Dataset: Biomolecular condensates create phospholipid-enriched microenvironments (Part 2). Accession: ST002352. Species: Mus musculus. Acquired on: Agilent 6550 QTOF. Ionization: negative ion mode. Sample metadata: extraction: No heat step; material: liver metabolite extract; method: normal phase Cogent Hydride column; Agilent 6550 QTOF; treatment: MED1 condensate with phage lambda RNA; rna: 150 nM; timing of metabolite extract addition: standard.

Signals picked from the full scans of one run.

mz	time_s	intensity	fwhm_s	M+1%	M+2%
643.020	112	1.4e4	31	-	-
609.018	112	1.4e4	30	-	-
645.022	112	1.4e4	34	-	-
323.004	112	1.3e4	8	-	-
636.085	112	1.3e4	7	-	-
767.025	112	1.1e4	8	-	-
550.018	112	1.1e4	11	-	-
226.005	112	1.1e4	15	-	-
230.991	113	3.9e4	127	-	-
85.029	113	3.0e4	30	-	-
140.984	113	2.3e4	20	-	-
121.030	113	1.9e4	45	-	-
287.000	113	1.9e4	74	-	-
675.029	113	1.6e4	33	68	-
357.006	113	1.6e4	56	-	-
214.998	113	1.4e4	17	-	-
525.017	113	1.4e4	39	-	-
198.994	113	1.3e4	12	-	-
673.021	113	1.3e4	30	-	-
444.014	113	1.1e4	11	-	-
424.010	113	1.1e4	8	-	-
361.997	114	3.6e4	49	-	-
355.051	114	3.5e4	16	-	-
244.986	114	3.5e4	6	-	-
607.132	114	3.0e4	58	-	-
245.004	114	2.6e4	6	-	-
622.132	114	2.0e4	29	-	-
660.038	114	1.9e4	27	-	-
326.024	114	1.7e4	40	-	-
287.051	114	1.7e4	23	-	-
101.024	114	1.7e4	24	-	-
144.003	114	1.6e4	19	-	-
447.011	114	1.5e4	20	-	-
365.008	114	1.5e4	39	-	-
390.018	114	1.3e4	12	-	-
625.019	114	1.3e4	32	-	-
521.014	114	1.3e4	32	-	-
571.017	114	1.2e4	35	-	-
658.045	114	1.2e4	23	-	-
261.015	114	1.2e4	13	-	-
727.024	114	1.1e4	27	-	-
100.961	114	1.1e4	11	-	-
759.025	114	1.1e4	10	-	-
510.017	114	1.1e4	10	-	-
488.017	114	1.0e4	8	-	-
91.040	115	2.5e4	18	-	-
511.012	115	1.6e4	40	-	-
337.005	115	1.5e4	44	-	-
213.880	115	1.4e4	16	-	-
379.005	115	1.4e4	76	-	-
557.017	115	1.3e4	32	-	-
247.000	115	1.3e4	19	-	-
697.024	115	1.2e4	31	-	-
585.016	115	1.2e4	25	-	-
216.992	115	1.2e4	16	-	-
723.023	115	1.2e4	27	-	-
449.099	116	2.3e4	44	-	-
304.028	116	2.2e4	9	-	-
435.083	116	2.1e4	47	-	-
403.003	116	1.8e4	39	-	-
182.001	116	1.6e4	7	-	-
275.002	116	1.5e4	23	-	-
407.011	116	1.5e4	38	-	-
415.007	116	1.3e4	78	-	-
655.018	116	1.3e4	30	-	-
709.027	116	1.1e4	26	-	-
180.000	116	1.1e4	6	-	-
480.018	116	1.1e4	15	-	-
196.905	117	2.5e4	49	-	-
509.008	117	1.5e4	42	-	-
283.001	117	1.3e4	28	-	-
413.009	117	1.3e4	46	-	-
472.025	117	1.3e4	25	-	-
130.022	117	1.1e4	6	-	-
524.017	117	1.1e4	19	-	-
238.985	118	2.6e4	23	-	-
847.362	118	2.4e4	27	-	-
298.018	118	2.1e4	34	-	-
254.994	118	2.0e4	10	-	-
241.574	118	2.0e4	31	-	-
192.912	118	1.7e4	24	-	-
314.015	118	1.4e4	34	-	-
561.489	118	1.4e4	20	-	-
457.011	118	1.3e4	33	-	-
307.078	118	1.3e4	13	-	-
452.012	118	1.3e4	26	-	-
641.018	118	1.2e4	29	-	-
297.152	118	1.1e4	21	-	-
473.020	119	2.8e4	29	42	52
1177.638	119	2.4e4	32	62	-
146.989	119	2.1e4	77	-	-
192.022	119	2.0e4	36	-	-
188.000	119	1.8e4	78	-	-
348.002	119	1.4e4	28	-	-
468.013	119	1.1e4	17	-	-
659.040	119	1.1e4	17	-	-
456.015	119	1.0e4	6	-	-
209.935	120	3.0e4	12	-	-
272.883	120	2.0e4	18	-	-
631.347	120	1.6e4	17	-	-
